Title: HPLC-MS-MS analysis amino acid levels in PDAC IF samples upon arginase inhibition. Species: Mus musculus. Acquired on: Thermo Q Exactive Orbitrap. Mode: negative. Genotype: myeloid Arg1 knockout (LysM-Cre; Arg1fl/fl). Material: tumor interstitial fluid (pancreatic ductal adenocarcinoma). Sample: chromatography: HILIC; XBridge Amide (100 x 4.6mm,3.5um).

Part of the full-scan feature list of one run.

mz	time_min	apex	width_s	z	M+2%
94.9906	8.88	4.6e4	24	-	-
386.0625	8.90	4.7e5	9	-	-
289.0675	8.90	4.6e5	7	-	-
227.0648	8.90	3.4e5	12	-	-
279.2329	8.90	3.1e5	88	-	-
305.0280	8.90	2.0e5	7	-	-
98.0246	8.90	2.0e5	30	-	-
317.0758	8.90	1.9e5	7	-	-
132.0707	8.90	1.9e5	10	-	-
88.8495	8.90	1.8e5	12	-	-
74.0272	8.90	1.7e5	13	-	-
140.0118	8.90	1.6e5	12	-	-
296.0517	8.90	1.5e5	9	-	-
302.0284	8.90	1.3e5	6	-	-
385.0421	8.90	1.3e5	10	-	-
316.0553	8.90	1.2e5	9	-	-
144.6977	8.90	1.1e5	9	-	-
84.0458	8.90	1.1e5	20	-	-
181.0385	8.90	9.0e4	12	-	-
492.1250	8.90	8.7e4	9	-	-
123.0201	8.90	8.6e4	9	-	-
230.0068	8.90	7.7e4	10	-	-
271.0568	8.90	7.6e4	6	-	-
248.9836	8.90	7.0e4	10	-	-
136.0433	8.90	6.5e4	7	-	-
103.0036	8.90	5.8e4	19	-	-
279.0349	8.90	5.4e4	10	-	-
248.9733	8.90	4.6e4	11	-	-
173.0820	8.90	4.1e4	10	-	-
394.1615	8.93	5.1e5	9	-	-
238.8916	8.93	4.9e5	9	-	-
88.9883	8.93	2.2e5	10	-	-
384.0470	8.93	1.9e5	9	-	-
303.0122	8.93	1.3e5	6	-	-
343.0204	8.93	1.3e5	9	-	-
312.1427	8.93	1.0e5	7	-	-
171.0665	8.93	6.6e4	16	-	-
341.0047	8.95	9.6e4	7	-	-
89.0375	8.95	6.3e4	10	-	-
246.9679	8.95	6.0e4	7	-	-
133.0101	8.98	5.2e5	6	-	-
351.1190	8.98	4.6e5	7	-	-
325.1745	8.98	4.0e5	10	-	-
243.0387	8.98	3.8e5	20	-	-
165.0193	8.98	3.3e5	16	-	-
78.9593	8.98	3.0e5	10	-	-
349.1034	8.98	1.8e5	9	-	-
162.0790	8.98	1.4e5	10	-	-
88.8503	8.98	1.3e5	13	-	-
60.0177	8.98	9.6e4	36	-	-
269.2122	8.98	6.1e4	45	-	-
320.1576	8.98	5.2e4	9	-	-
122.0328	8.98	5.2e4	10	-	-
135.0960	9.00	4.5e5	12	-	-
215.0819	9.00	4.4e5	9	-	-
322.0449	9.00	2.9e5	12	-	-
203.0674	9.00	2.4e5	11	-	-
226.9962	9.00	2.3e5	11	-	-
89.1997	9.00	1.7e5	22	-	-
312.0257	9.00	1.7e5	16	-	-
218.1396	9.00	1.5e5	12	-	-
311.1587	9.00	1.4e5	7	-	-
217.0788	9.00	1.3e5	7	-	-
253.2173	9.00	1.1e5	107	-	-
158.9117	9.00	1.1e5	23	-	-
363.1303	9.00	9.7e4	11	-	-
155.0828	9.00	7.1e4	13	-	-
346.1023	9.00	7.0e4	6	-	-
127.0149	9.00	6.6e4	16	-	-
156.0014	9.00	6.3e4	32	-	-
213.0492	9.00	5.8e4	14	-	-
355.0317	9.00	5.6e4	6	-	-
123.0564	9.00	5.2e4	12	-	-
274.1044	9.00	4.9e4	7	-	-
179.6057	9.00	3.4e4	7	-	-
359.2178	9.02	8.3e5	7	-	-
113.0357	9.02	7.2e5	10	-	-
377.0858	9.02	5.1e5	7	-	-
180.1023	9.02	4.4e5	10	-	-
105.0386	9.02	3.6e5	10	-	-
354.2011	9.02	2.7e5	7	-	-
343.1861	9.02	2.6e5	6	-	-
334.1748	9.02	2.1e5	7	-	-
186.0454	9.02	1.9e5	9	-	-
137.0966	9.02	1.5e5	10	-	-
284.1475	9.02	1.4e5	6	-	-
95.0250	9.02	1.2e5	13	-	-
171.0411	9.02	1.0e5	9	-	-
208.9857	9.02	9.5e4	10	-	-
210.0284	9.02	8.8e4	13	-	-
156.9125	9.02	7.5e4	32	-	-
120.0125	9.02	6.5e4	19	-	-
274.1772	9.02	6.2e4	10	-	-
349.1148	9.02	6.1e4	9	-	-
94.9806	9.02	5.7e4	22	-	-
255.0348	9.02	5.0e4	6	-	-
155.0463	9.02	4.9e4	9	-	-
159.1027	9.02	4.7e4	11	-	-
184.0019	9.02	3.6e4	10	-	-
176.0566	9.02	3.6e4	7	-	-
